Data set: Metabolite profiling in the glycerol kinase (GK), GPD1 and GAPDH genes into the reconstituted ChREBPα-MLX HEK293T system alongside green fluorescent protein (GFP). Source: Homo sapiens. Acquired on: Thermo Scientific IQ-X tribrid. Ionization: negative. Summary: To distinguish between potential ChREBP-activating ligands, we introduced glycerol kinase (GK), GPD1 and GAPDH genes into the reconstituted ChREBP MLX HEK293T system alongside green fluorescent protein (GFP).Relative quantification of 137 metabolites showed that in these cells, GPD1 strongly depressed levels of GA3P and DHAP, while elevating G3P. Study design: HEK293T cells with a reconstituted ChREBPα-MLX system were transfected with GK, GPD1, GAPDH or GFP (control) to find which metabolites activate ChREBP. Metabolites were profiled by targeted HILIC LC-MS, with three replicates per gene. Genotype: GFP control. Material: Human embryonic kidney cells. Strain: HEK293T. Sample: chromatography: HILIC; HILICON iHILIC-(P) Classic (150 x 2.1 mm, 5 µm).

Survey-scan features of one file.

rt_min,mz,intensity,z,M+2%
7.38,161.045,7.1e6,1,1
7.38,99.045,1.1e6,1,-
7.38,131.035,6.1e5,1,-
7.40,130.062,7.2e6,1,-
7.40,152.002,8.4e5,1,5
7.40,283.114,2.9e5,-,-
7.43,88.040,1.8e7,-,-
7.43,387.165,3.2e6,1,2
7.45,365.115,9.8e5,1,-
7.48,89.024,8.0e6,1,1
7.48,171.006,7.0e6,1,1
7.48,108.012,2.8e6,1,4
7.48,318.096,1.9e6,1,2
7.48,78.959,1.2e6,-,-
7.48,256.095,8.9e5,1,-
7.48,197.022,6.9e5,1,-
7.48,242.080,5.5e5,1,-
7.48,299.101,3.4e5,1,-
7.48,292.072,2.9e5,-,-
7.50,346.056,1.2e6,1,2
7.50,110.985,1.0e6,-,-
7.50,563.179,9.9e5,1,5
7.50,870.262,8.7e5,1,16
7.50,112.052,7.9e5,-,-
7.50,175.025,4.9e5,1,-
7.50,653.139,4.1e5,1,-
7.50,130.087,3.2e5,-,-
7.50,76.519,2.8e5,-,-
7.50,115.004,2.7e5,-,-
7.52,306.076,7.0e7,1,4
7.52,613.160,2.0e6,1,10
7.52,152.534,1.9e6,2,-
7.52,272.089,9.4e5,1,-
7.52,288.066,6.2e5,1,-
7.52,76.970,5.0e5,-,-
7.52,275.088,4.2e5,1,-
7.52,328.058,3.6e5,1,-
7.52,403.148,2.6e5,-,-
7.52,344.032,2.5e5,1,11
7.52,76.520,2.5e5,-,-
7.52,431.091,2.3e5,1,-
7.55,188.056,9.7e6,1,1
7.55,170.046,6.2e5,1,-
7.55,144.067,2.2e5,-,-
7.57,89.024,7.5e6,-,-
7.60,231.062,3.4e6,1,1
7.60,131.046,1.3e6,1,-
7.60,113.036,3.3e5,-,-
7.60,116.035,2.4e5,-,-
7.62,146.046,5.3e7,1,1
7.62,145.062,2.7e7,1,1
7.62,128.035,1.1e7,1,1
7.62,102.056,5.8e6,1,-
7.62,127.051,4.0e6,1,-
7.62,109.041,4.2e5,1,-
7.64,101.024,3.3e5,1,-
7.64,331.055,2.4e5,1,-
7.67,89.025,7.0e6,-,-
7.67,261.073,6.5e6,1,1
7.67,302.099,1.0e6,1,-
7.67,192.034,8.6e5,-,-
7.67,112.052,6.8e5,-,-
7.67,120.012,4.4e5,-,-
7.67,200.056,4.3e5,1,-
7.67,243.062,4.2e5,1,-
7.67,809.155,4.0e5,1,9
7.67,98.025,2.7e5,1,-
7.67,267.072,2.3e5,1,-
7.69,88.041,1.6e6,-,-
7.69,145.014,3.7e5,1,-
7.71,662.101,2.6e6,1,6
7.71,540.054,2.3e6,1,4
7.76,147.030,3.6e5,1,2
7.79,114.020,2.7e6,1,1
7.79,121.041,6.9e5,1,-
7.81,174.040,3.5e7,1,1
7.81,89.024,5.6e6,1,-
7.81,88.040,5.2e6,1,-
7.81,130.051,2.5e6,1,-
7.81,115.004,7.7e5,1,-
7.84,132.030,3.3e6,1,1
7.84,114.020,2.7e6,1,1
7.84,156.030,8.8e5,1,1
7.86,74.025,2.8e6,1,1
7.86,102.056,1.5e6,1,-
7.86,272.054,3.3e5,1,-
7.89,273.038,1.0e6,1,2
7.89,104.035,8.6e5,1,-
7.89,160.061,3.5e5,1,-
7.91,74.025,3.4e6,1,1
7.91,321.130,3.1e5,1,-
7.94,112.040,1.0e7,1,-
7.94,190.018,1.4e6,1,4
7.94,382.550,5.2e5,2,-
7.94,87.009,4.9e5,1,-
7.94,154.027,4.5e5,1,-
7.94,175.025,4.2e5,1,-
7.94,766.108,3.5e5,1,10
7.96,194.013,1.4e6,1,4
8.01,78.959,1.6e6,-,-
